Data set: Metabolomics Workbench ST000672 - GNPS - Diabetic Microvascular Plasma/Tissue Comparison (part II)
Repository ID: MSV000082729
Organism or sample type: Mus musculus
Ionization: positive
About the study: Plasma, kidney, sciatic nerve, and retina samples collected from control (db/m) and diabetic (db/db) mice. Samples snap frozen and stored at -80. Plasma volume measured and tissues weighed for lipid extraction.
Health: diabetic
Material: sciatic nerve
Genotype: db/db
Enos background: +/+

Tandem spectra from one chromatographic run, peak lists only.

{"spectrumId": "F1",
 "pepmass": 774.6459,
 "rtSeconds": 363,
 "mz_values": [772.073, 756.550, 716.559, 633.521, 612.596, 594.567, 589.556, 436.277, 388.269, 387.281, 386.277, 341.295, 340.294, 339.290, 338.294, 337.293, 336.291, 184.073],
 "intensity_values": [45, 41, 120, 136, 40, 51, 1000, 45, 60, 71, 79, 208, 373, 314, 40, 72, 44, 150]}

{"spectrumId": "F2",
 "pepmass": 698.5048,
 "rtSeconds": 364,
 "mz_values": [698.506, 681.469, 557.495, 547.400, 388.259, 311.259, 119.085],
 "intensity_values": [1000, 849, 92, 37, 118, 191, 138]}

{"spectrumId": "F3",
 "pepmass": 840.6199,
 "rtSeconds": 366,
 "mz_values": [782.567, 760.623, 699.526, 655.563, 581.548, 563.537, 313.273, 184.072],
 "intensity_values": [590, 262, 273, 1000, 206, 263, 144, 78]}

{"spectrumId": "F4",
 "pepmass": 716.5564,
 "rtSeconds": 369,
 "mz_values": [716.549, 601.517, 575.503, 184.074],
 "intensity_values": [1000, 74, 674, 214]}

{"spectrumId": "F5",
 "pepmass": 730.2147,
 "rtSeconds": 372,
 "mz_values": [712.572, 589.514, 550.519, 532.504, 310.312, 308.295, 185.077, 184.074],
 "intensity_values": [263, 79, 73, 75, 76, 138, 107, 1000]}

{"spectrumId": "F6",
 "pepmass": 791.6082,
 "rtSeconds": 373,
 "mz_values": [733.555, 650.520, 606.551, 605.548],
 "intensity_values": [55, 41, 1000, 294]}

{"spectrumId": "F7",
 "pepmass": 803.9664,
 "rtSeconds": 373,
 "mz_values": [786.555, 785.657, 784.573, 783.568, 782.567, 758.558, 688.649, 641.618, 623.629, 618.558, 617.544, 606.552, 605.544, 587.531, 538.259, 520.301, 184.073, 102.057],
 "intensity_values": [328, 148, 171, 343, 250, 68, 69, 62, 132, 245, 67, 460, 153, 212, 57, 59, 1000, 82]}

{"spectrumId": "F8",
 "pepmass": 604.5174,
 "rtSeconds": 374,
 "mz_values": [604.518, 587.488, 255.232, 227.200],
 "intensity_values": [1000, 57, 422, 354]}

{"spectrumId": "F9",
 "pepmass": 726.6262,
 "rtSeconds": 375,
 "mz_values": [708.574, 564.534, 546.523, 530.528, 528.513, 516.512, 280.263, 262.253, 250.253],
 "intensity_values": [1000, 88, 613, 34, 196, 34, 48, 345, 37]}

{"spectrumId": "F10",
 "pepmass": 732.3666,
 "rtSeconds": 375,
 "mz_values": [730.217, 496.336, 185.168, 184.962, 184.856, 184.073, 125.000, 86.098],
 "intensity_values": [173, 56, 46, 64, 48, 1000, 103, 43]}

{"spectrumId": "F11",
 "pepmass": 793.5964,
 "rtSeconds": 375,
 "mz_values": [652.530, 608.559, 607.558, 606.553, 605.551],
 "intensity_values": [32, 1000, 302, 373, 36]}

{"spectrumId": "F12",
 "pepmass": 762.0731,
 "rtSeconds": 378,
 "mz_values": [759.132, 621.536, 605.547, 582.555, 577.548, 577.517, 186.077, 185.078, 184.074, 125.000],
 "intensity_values": [41, 39, 67, 33, 31, 78, 209, 320, 1000, 36]}

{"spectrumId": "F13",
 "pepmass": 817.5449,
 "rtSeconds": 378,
 "mz_values": [759.572, 758.567, 632.568, 631.565, 184.074],
 "intensity_values": [373, 35, 1000, 117, 60]}

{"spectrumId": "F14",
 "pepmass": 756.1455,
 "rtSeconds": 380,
 "mz_values": [754.523, 738.589, 734.565, 734.543, 732.554, 728.528, 724.523, 697.451, 696.460, 597.489, 576.549, 576.532, 572.477, 558.526, 546.520, 480.299, 262.254, 184.074],
 "intensity_values": [123, 672, 47, 50, 127, 39, 52, 55, 114, 42, 78, 208, 72, 223, 56, 53, 106, 1000]}

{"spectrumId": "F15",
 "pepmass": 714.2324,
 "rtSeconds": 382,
 "mz_values": [696.575, 599.499, 552.535, 534.524, 516.515, 264.269],
 "intensity_values": [1000, 32, 71, 394, 99, 290]}

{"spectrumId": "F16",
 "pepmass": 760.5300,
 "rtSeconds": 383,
 "mz_values": [758.144, 385.273, 376.261, 186.078, 185.077, 184.074, 125.001],
 "intensity_values": [104, 70, 35, 241, 501, 1000, 61]}

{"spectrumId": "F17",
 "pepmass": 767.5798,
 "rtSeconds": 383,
 "mz_values": [759.571, 758.567, 626.521, 625.518, 340.295, 339.290],
 "intensity_values": [56, 62, 1000, 102, 39, 45]}

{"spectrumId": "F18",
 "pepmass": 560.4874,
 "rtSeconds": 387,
 "mz_values": [543.460, 487.433, 255.230, 227.200],
 "intensity_values": [183, 51, 1000, 803]}

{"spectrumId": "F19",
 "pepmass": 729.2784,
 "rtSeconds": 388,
 "mz_values": [711.589, 710.584, 588.510, 567.551, 566.549, 549.539, 548.538, 533.538, 531.529, 500.429, 340.291, 339.287, 284.294, 283.280, 282.279, 265.271, 264.268, 184.074],
 "intensity_values": [885, 108, 125, 1000, 303, 958, 332, 32, 127, 34, 46, 49, 39, 35, 47, 122, 191, 576]}

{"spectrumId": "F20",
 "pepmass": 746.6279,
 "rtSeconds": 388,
 "mz_values": [744.188, 728.592, 605.544, 584.556, 567.497, 566.544, 549.487, 548.531, 339.289, 313.274, 311.258, 285.244, 265.270, 184.074, 125.000],
 "intensity_values": [86, 226, 97, 90, 202, 104, 694, 63, 139, 297, 228, 123, 30, 1000, 70]}

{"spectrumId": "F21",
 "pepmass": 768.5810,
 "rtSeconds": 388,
 "mz_values": [627.523, 626.520, 625.518, 341.295, 340.293, 339.288, 184.073],
 "intensity_values": [1000, 164, 114, 34, 66, 44, 36]}

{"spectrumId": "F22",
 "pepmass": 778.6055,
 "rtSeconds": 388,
 "mz_values": [760.603, 720.548, 637.517, 605.547, 598.554, 580.539, 262.253, 184.074],
 "intensity_values": [283, 121, 1000, 51, 122, 35, 64, 184]}

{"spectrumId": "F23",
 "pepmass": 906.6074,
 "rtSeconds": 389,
 "mz_values": [906.605, 888.596, 870.590, 826.673, 822.568, 808.664, 646.609, 628.599, 603.530, 264.268],
 "intensity_values": [1000, 130, 45, 211, 77, 769, 196, 176, 437, 52]}

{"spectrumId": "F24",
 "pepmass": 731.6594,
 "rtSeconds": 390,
 "mz_values": [729.272, 713.594, 184.963, 184.073, 125.000, 86.098],
 "intensity_values": [83, 173, 46, 1000, 92, 35]}

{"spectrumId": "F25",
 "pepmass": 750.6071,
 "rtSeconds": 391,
 "mz_values": [732.524, 692.554, 609.519, 608.513, 510.289, 509.286, 390.276, 387.281, 386.278, 385.274, 366.266, 365.265, 364.261, 361.273, 280.272, 267.288, 266.285, 184.073],
 "intensity_values": [96, 117, 982, 64, 80, 52, 86, 845, 1000, 542, 223, 469, 391, 130, 38, 44, 35, 123]}

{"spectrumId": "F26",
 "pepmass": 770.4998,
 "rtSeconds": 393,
 "mz_values": [770.508, 752.603, 727.462, 711.469, 629.542, 629.488, 608.565, 601.515, 590.548, 574.557, 572.539, 560.544, 264.269, 262.253, 184.073],
 "intensity_values": [1000, 681, 199, 22, 79, 53, 41, 31, 241, 24, 230, 45, 25, 77, 71]}

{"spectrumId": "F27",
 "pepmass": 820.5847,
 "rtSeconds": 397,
 "mz_values": [820.593, 802.616, 762.585, 761.588, 733.603, 719.573, 679.553, 658.573, 640.563, 622.555, 264.269, 186.077, 185.077, 184.073],
 "intensity_values": [1000, 71, 172, 25, 5, 5, 12, 12, 29, 19, 9, 7, 15, 155]}

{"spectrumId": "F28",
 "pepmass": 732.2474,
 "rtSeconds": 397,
 "mz_values": [730.266, 714.594, 591.524, 185.077, 184.074, 125.000],
 "intensity_values": [35, 54, 53, 175, 1000, 35]}

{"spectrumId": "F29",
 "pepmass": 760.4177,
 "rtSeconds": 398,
 "mz_values": [758.157, 577.517, 504.343, 496.339, 185.169, 185.066, 184.963, 184.858, 184.073, 125.001, 86.098],
 "intensity_values": [237, 38, 40, 86, 61, 54, 63, 79, 1000, 117, 47]}

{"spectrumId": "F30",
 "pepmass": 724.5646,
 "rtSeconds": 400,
 "mz_values": [706.514, 583.507, 484.281, 364.261, 361.274, 279.269, 269.227, 266.284, 203.181],
 "intensity_values": [50, 370, 94, 624, 1000, 48, 40, 64, 43]}

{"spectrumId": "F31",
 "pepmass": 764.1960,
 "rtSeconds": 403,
 "mz_values": [187.080, 186.078, 185.076, 184.073, 125.001],
 "intensity_values": [63, 365, 472, 1000, 42]}

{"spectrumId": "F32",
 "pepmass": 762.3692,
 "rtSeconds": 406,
 "mz_values": [760.155, 186.078, 185.076, 184.073, 125.000],
 "intensity_values": [104, 214, 454, 1000, 61]}

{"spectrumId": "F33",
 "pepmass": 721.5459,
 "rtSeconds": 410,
 "mz_values": [721.548, 606.553, 580.529, 579.526, 578.523],
 "intensity_values": [776, 78, 1000, 232, 269]}

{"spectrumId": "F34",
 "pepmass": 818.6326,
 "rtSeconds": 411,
 "mz_values": [760.584, 677.548, 633.581, 184.073],
 "intensity_values": [419, 64, 1000, 63]}

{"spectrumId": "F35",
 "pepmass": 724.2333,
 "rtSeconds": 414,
 "mz_values": [707.592, 706.517, 689.527, 583.512, 577.512, 546.576, 544.547, 484.287, 407.322, 386.245, 364.264, 361.273, 339.294, 337.282, 335.264, 278.293, 269.221, 264.266],
 "intensity_values": [146, 230, 72, 697, 442, 90, 189, 97, 83, 143, 758, 1000, 251, 197, 96, 78, 108, 145]}

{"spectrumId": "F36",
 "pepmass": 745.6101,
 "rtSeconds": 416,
 "mz_values": [606.519, 606.148, 605.955, 605.565, 604.536, 603.533, 602.614, 266.257, 265.253, 184.074],
 "intensity_values": [33, 49, 36, 32, 1000, 333, 32, 32, 40, 43]}

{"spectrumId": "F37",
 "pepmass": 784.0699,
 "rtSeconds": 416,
 "mz_values": [766.665, 766.622, 765.620, 724.490, 604.561, 603.599, 603.563, 600.505, 586.551, 577.518, 185.080, 184.073, 124.999],
 "intensity_values": [46, 254, 95, 102, 94, 51, 46, 66, 73, 43, 51, 1000, 42]}

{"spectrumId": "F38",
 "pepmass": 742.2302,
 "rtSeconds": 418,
 "mz_values": [724.605, 627.534, 601.522, 580.563, 562.554, 544.543, 278.283, 264.269],
 "intensity_values": [1000, 126, 79, 68, 381, 106, 47, 198]}

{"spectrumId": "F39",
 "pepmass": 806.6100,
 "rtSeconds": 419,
 "mz_values": [788.636, 644.592, 626.585, 608.574, 262.252, 184.073],
 "intensity_values": [1000, 74, 418, 131, 208, 71]}

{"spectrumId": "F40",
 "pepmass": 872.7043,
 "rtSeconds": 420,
 "mz_values": [872.702, 687.614, 686.612, 685.610, 184.072],
 "intensity_values": [594, 1000, 145, 99, 72]}

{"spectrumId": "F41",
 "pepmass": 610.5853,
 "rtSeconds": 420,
 "mz_values": [593.504, 592.565, 575.494, 574.556, 562.554, 339.285, 338.279, 337.273, 313.263, 312.258, 311.262, 283.267, 282.282, 264.269, 252.268],
 "intensity_values": [78, 1000, 248, 171, 58, 58, 89, 40, 43, 71, 55, 30, 65, 212, 58]}

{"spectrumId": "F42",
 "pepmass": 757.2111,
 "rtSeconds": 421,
 "mz_values": [739.622, 738.637, 697.460, 595.581, 594.582, 577.570, 577.525, 576.569, 558.561, 551.501, 339.292, 314.282, 313.275, 266.286, 265.272, 264.270, 185.077, 184.074],
 "intensity_values": [300, 63, 51, 1000, 423, 615, 76, 472, 65, 118, 59, 42, 107, 59, 81, 67, 56, 947]}

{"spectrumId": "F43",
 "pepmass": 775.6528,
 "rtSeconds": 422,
 "mz_values": [773.129, 758.586, 757.626, 613.595, 596.533, 595.580, 595.528, 578.523, 577.519, 340.294, 339.290, 314.279, 313.275, 185.077, 184.074, 125.001],
 "intensity_values": [58, 40, 100, 120, 319, 79, 45, 1000, 207, 307, 331, 263, 336, 179, 941, 32]}

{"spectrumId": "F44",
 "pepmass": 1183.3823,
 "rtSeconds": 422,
 "mz_values": [1183.381, 1178.041, 1177.708, 1173.758, 1173.256, 1139.701, 1139.363, 1123.724, 1120.690, 1120.354, 1087.668, 1087.334, 1050.189, 993.644, 937.108, 887.568, 614.328, 289.151],
 "intensity_values": [1000, 69, 95, 44, 84, 44, 44, 55, 266, 301, 49, 51, 65, 57, 63, 37, 36, 71]}

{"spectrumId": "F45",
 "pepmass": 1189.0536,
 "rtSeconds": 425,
 "mz_values": [1189.056, 1183.717, 1183.382, 1178.040, 1177.708, 1173.260, 1139.701, 1139.364, 1123.739, 1120.692, 1120.360, 1087.676, 1087.332, 1050.197, 993.652, 937.105, 588.313, 289.150],
 "intensity_values": [140, 1000, 950, 86, 95, 53, 56, 52, 48, 284, 287, 70, 84, 51, 45, 78, 42, 69]}

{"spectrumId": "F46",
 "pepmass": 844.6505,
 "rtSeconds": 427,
 "mz_values": [786.600, 659.597, 184.074],
 "intensity_values": [348, 1000, 61]}

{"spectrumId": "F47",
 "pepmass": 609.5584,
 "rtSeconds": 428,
 "mz_values": [592.503, 574.489, 338.278, 337.273, 312.263, 311.258],
 "intensity_values": [228, 1000, 344, 238, 229, 212]}

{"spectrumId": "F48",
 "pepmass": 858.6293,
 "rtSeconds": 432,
 "mz_values": [858.619, 771.604, 673.610, 184.073],
 "intensity_values": [686, 118, 1000, 33]}

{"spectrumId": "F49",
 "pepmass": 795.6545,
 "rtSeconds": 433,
 "mz_values": [777.644, 654.552, 653.553, 615.588, 614.586, 597.577, 263.257, 262.250, 185.078, 184.073],
 "intensity_values": [570, 1000, 94, 165, 31, 53, 39, 42, 105, 879]}

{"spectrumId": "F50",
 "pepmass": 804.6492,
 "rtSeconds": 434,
 "mz_values": [746.606, 663.564, 417.336, 184.074],
 "intensity_values": [1000, 41, 40, 145]}

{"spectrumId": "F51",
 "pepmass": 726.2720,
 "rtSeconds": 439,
 "mz_values": [724.227, 708.480, 691.522, 628.532, 611.531, 585.520, 462.301, 462.285, 420.332, 390.279, 388.265, 363.277, 339.287, 337.273, 265.258, 135.111],
 "intensity_values": [83, 50, 37, 125, 35, 562, 163, 36, 49, 103, 680, 72, 1000, 224, 46, 58]}

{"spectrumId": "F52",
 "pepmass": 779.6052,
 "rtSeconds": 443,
 "mz_values": [761.570, 638.559, 637.557, 511.300, 510.295, 393.296, 392.291, 388.294, 387.289, 307.300, 294.315],
 "intensity_values": [65, 611, 47, 77, 48, 397, 460, 1000, 831, 38, 33]}

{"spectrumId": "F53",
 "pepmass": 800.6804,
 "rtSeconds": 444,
 "mz_values": [782.648, 638.608, 620.597, 602.584, 264.270, 184.074],
 "intensity_values": [280, 1000, 726, 112, 38, 93]}

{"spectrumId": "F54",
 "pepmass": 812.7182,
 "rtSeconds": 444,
 "mz_values": [810.075, 794.654, 632.598, 614.587, 264.270, 185.077, 184.074, 125.001],
 "intensity_values": [64, 416, 110, 96, 39, 271, 1000, 46]}

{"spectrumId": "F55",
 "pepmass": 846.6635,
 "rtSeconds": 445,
 "mz_values": [788.615, 661.611, 184.073],
 "intensity_values": [480, 1000, 55]}

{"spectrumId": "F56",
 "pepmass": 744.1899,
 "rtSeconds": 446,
 "mz_values": [742.199, 629.547, 603.536, 575.546, 405.292, 391.280, 340.303, 339.288, 184.073, 125.005],
 "intensity_values": [71, 93, 1000, 62, 70, 35, 37, 55, 507, 32]}

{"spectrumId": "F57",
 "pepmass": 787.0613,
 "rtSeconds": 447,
 "mz_values": [787.069, 769.638, 768.633, 624.617, 606.582, 588.570, 264.269, 250.253, 185.077, 184.074],
 "intensity_values": [32, 45, 457, 37, 195, 158, 40, 35, 94, 1000]}

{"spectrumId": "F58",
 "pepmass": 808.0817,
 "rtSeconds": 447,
 "mz_values": [790.656, 646.615, 628.603, 610.594, 264.270, 262.254],
 "intensity_values": [1000, 79, 492, 153, 157, 76]}

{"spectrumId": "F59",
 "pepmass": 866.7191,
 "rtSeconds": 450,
 "mz_values": [866.716, 808.665, 790.650, 779.574, 681.579, 628.598, 610.584, 393.303, 264.268, 262.051, 185.077, 184.073, 59.063],
 "intensity_values": [1000, 66, 243, 31, 121, 100, 20, 15, 19, 76, 36, 156, 20]}

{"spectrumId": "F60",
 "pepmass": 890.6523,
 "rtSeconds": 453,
 "mz_values": [890.659, 789.618, 788.615, 184.074],
 "intensity_values": [1000, 108, 20, 118]}

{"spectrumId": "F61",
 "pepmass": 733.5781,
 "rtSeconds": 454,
 "mz_values": [733.577, 731.239, 592.563, 591.554, 590.557, 464.306, 395.305, 394.298, 393.295, 392.289, 342.299, 341.296, 340.292, 339.290, 309.303, 308.298, 185.077, 184.073],
 "intensity_values": [1000, 9, 100, 18, 20, 13, 29, 68, 68, 28, 52, 119, 125, 64, 9, 8, 16, 102]}

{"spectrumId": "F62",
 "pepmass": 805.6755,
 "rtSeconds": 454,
 "mz_values": [805.668, 788.660, 747.608, 690.655, 664.573, 643.631, 642.628, 626.597, 625.610, 608.572, 414.307, 413.303, 393.295, 392.290, 386.278, 385.272, 184.072, 143.153],
 "intensity_values": [1000, 23, 94, 21, 92, 40, 18, 35, 39, 54, 152, 107, 60, 76, 22, 21, 267, 36]}

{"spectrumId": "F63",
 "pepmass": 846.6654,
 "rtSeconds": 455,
 "mz_values": [788.614, 661.611, 184.073],
 "intensity_values": [1000, 611, 113]}

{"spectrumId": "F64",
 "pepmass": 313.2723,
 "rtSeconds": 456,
 "mz_values": [313.274, 296.197, 271.192, 239.240, 205.089, 149.023, 121.029, 109.099, 91.056, 85.105, 81.070, 71.098, 71.088, 65.045],
 "intensity_values": [1000, 14, 14, 17, 68, 331, 18, 15, 235, 10, 13, 16, 17, 18]}

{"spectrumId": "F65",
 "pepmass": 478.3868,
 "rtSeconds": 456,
 "mz_values": [478.387, 443.329, 409.322, 401.232, 337.287, 88.115],
 "intensity_values": [1000, 37, 53, 70, 64, 986]}

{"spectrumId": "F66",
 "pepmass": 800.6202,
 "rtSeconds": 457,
 "mz_values": [782.647, 638.607, 620.596, 604.602, 602.586, 590.586, 356.353, 264.269, 252.270, 184.074],
 "intensity_values": [1000, 94, 616, 82, 458, 110, 30, 182, 46, 78]}

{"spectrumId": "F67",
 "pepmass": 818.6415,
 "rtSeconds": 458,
 "mz_values": [818.651, 801.661, 783.651, 760.583, 731.575, 639.609, 633.578, 621.599, 620.595, 603.588, 602.586, 265.272, 264.269, 184.073],
 "intensity_values": [461, 741, 1000, 187, 87, 46, 67, 290, 50, 221, 43, 36, 47, 50]}

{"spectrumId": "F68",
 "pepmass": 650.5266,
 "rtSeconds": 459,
 "mz_values": [650.534, 633.533, 633.509, 632.620, 573.486, 545.459, 545.441, 407.316, 405.299, 381.299, 379.283, 377.267, 355.282, 353.269, 317.250, 262.254, 261.223, 237.222],
 "intensity_values": [1000, 27, 51, 252, 226, 75, 16, 50, 54, 43, 239, 126, 108, 139, 17, 22, 31, 21]}

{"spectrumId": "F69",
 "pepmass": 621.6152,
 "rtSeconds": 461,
 "mz_values": [603.588, 603.528, 591.589, 357.364, 283.280, 282.279, 265.272, 264.269, 253.272, 252.269],
 "intensity_values": [1000, 53, 237, 30, 81, 88, 566, 621, 128, 128]}

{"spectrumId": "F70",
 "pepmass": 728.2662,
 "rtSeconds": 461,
 "mz_values": [710.554, 587.534, 462.294, 390.274, 339.290, 337.271, 308.295, 305.282, 292.300, 265.253],
 "intensity_values": [35, 360, 125, 648, 1000, 43, 55, 31, 40, 30]}

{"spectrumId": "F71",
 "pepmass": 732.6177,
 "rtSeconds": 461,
 "mz_values": [714.568, 591.562, 590.558, 589.554, 464.303, 463.301, 462.296, 394.299, 393.296, 392.292, 341.296, 340.293, 339.289, 309.303, 308.302, 307.299, 295.319, 294.314],
 "intensity_values": [110, 641, 98, 64, 71, 81, 36, 405, 633, 391, 663, 1000, 685, 45, 70, 46, 49, 38]}

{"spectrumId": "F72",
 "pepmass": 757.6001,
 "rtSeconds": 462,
 "mz_values": [757.592, 739.558, 616.573, 615.570, 490.333, 419.310, 418.306, 392.299, 391.278, 390.282, 368.320, 367.318, 366.324, 340.293, 339.289, 292.297, 265.256, 184.078],
 "intensity_values": [1000, 10, 127, 9, 12, 78, 82, 14, 23, 29, 47, 45, 7, 114, 110, 8, 8, 9]}

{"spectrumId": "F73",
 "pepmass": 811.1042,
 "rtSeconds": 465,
 "mz_values": [793.672, 792.669, 648.628, 631.618, 630.617, 612.606, 282.279, 264.269],
 "intensity_values": [243, 1000, 63, 90, 489, 163, 37, 366]}

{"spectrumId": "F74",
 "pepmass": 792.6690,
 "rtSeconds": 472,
 "mz_values": [792.665, 790.135, 630.615, 614.621, 612.605, 600.602, 282.279, 264.269, 262.253, 252.269],
 "intensity_values": [1000, 11, 55, 33, 113, 16, 16, 162, 7, 15]}
